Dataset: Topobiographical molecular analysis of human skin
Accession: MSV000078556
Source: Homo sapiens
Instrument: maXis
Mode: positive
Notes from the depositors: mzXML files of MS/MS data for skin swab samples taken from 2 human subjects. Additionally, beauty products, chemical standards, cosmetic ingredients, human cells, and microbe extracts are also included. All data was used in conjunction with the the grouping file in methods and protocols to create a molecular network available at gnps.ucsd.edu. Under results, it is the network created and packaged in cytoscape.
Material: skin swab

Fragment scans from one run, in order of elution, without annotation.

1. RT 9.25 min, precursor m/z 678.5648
676.8424,305;
676.4822,354;
675.9702,1000;
675.4766,830;
674.9810,415;
670.5018,476;
621.4044,268;
551.3322,281;
503.3627,329;
444.3551,305;
365.1355,500;
346.8006,342;
337.1031,549;
321.2858,378;
299.2374,281;
174.1628,281;
173.1571,488;
116.1152,305

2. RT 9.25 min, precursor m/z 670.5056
668.9929,38;
668.4943,185;
667.9887,551;
667.4916,1000;
666.9881,944;
659.4806,46;
658.9779,41;
658.4779,54;
503.3530,37;
359.7520,29;
359.2633,31;
272.1995,55;
243.1750,42;
214.1568,37;
175.1602,29;
173.1535,56;
117.0905,27;
115.1097,39

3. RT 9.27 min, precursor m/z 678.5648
676.4937,214;
675.9907,345;
675.4760,655;
674.9796,440;
674.4307,143;
670.0179,220;
666.4783,196;
371.8282,143;
366.1390,149;
365.1367,1000;
338.1057,178;
337.1003,572;
283.7334,137;
231.1952,202;
227.0800,137;
116.1173,155;
112.0888,143;
107.9640,155

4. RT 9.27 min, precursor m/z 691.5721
689.4988,63;
566.8571,66;
498.2729,81;
437.2009,63;
385.2775,66;
373.8936,63;
344.9556,69;
311.2939,81;
270.2180,63;
253.2154,66;
243.1494,78;
228.2037,238;
227.2001,1000;
217.1778,66;
126.8993,78;
115.1083,66;
115.0763,63;
110.1064,72

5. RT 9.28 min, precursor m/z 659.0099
657.5024,263;
657.0049,375;
656.5021,1000;
655.9937,710;
347.2761,139;
301.2172,204;
298.7419,131;
292.2159,139;
289.2377,273;
272.1974,153;
269.7185,166;
243.1731,177;
233.1738,134;
231.1935,295;
175.1326,142;
173.1538,687;
116.1152,180;
115.1109,228

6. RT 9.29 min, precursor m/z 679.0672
677.5165,262;
677.4537,812;
676.9720,148;
676.6412,218;
676.4689,233;
675.9775,663;
675.4771,451;
670.5126,252;
670.0079,243;
666.9641,139;
655.9941,163;
366.1377,267;
365.1360,1000;
339.1168,203;
337.1063,416;
231.1982,144;
173.1551,178;
117.0914,163

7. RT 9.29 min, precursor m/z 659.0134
657.4998,134;
656.9991,341;
656.4980,373;
655.9934,374;
301.2204,78;
298.7404,193;
272.1970,73;
269.7218,188;
243.1732,79;
241.2008,108;
233.1764,164;
231.1957,219;
227.1998,1000;
212.1783,90;
175.1329,76;
174.1566,74;
173.1527,443;
115.1112,172

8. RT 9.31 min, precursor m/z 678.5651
676.9642,275;
676.4778,275;
675.9680,664;
675.5550,237;
675.4788,893;
674.9718,1000;
670.5128,237;
365.1331,519;
337.1037,320;
322.2736,221;
301.2147,260;
255.2299,382;
233.1721,359;
227.2011,267;
173.1524,305;
165.1073,229;
117.0904,275;
115.1133,305

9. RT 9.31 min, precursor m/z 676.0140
674.5085,185;
673.5067,493;
672.4986,1000;
670.5036,98;
670.0139,120;
347.2819,141;
337.1034,116;
327.7647,94;
323.7100,94;
309.1997,123;
289.2361,127;
280.6940,94;
251.1605,152;
231.1949,355;
213.1069,94;
174.1554,123;
173.1523,438;
115.1104,261

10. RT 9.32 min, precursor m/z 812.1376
810.6182,564;
810.1163,1000;
809.7708,26;
809.6141,925;
809.1127,30;
801.0969,48;
737.5021,32;
669.4811,27;
373.2402,25;
371.2364,44;
289.2373,24;
233.1755,67;
231.1945,75;
175.1298,30;
173.1539,201;
117.0911,68;
115.1123,63;
115.0742,42

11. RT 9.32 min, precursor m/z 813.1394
811.6217,123;
811.1245,284;
810.6204,617;
810.1160,952;
809.6155,1000;
801.5979,34;
801.1032,42;
601.4281,33;
289.2365,38;
233.1759,40;
231.1972,86;
227.2007,85;
175.1332,38;
174.1558,47;
173.1539,159;
117.0900,64;
116.1210,39;
115.1104,99

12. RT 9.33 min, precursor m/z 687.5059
686.0036,29;
685.6953,29;
685.4647,1000;
685.1591,33;
685.0058,37;
683.4637,34;
656.4994,28;
516.3542,32;
365.1436,27;
339.1899,28;
338.1216,28;
322.2594,27;
311.2926,27;
307.2607,29;
231.1909,32;
227.2028,73;
165.1328,28;
125.1027,27
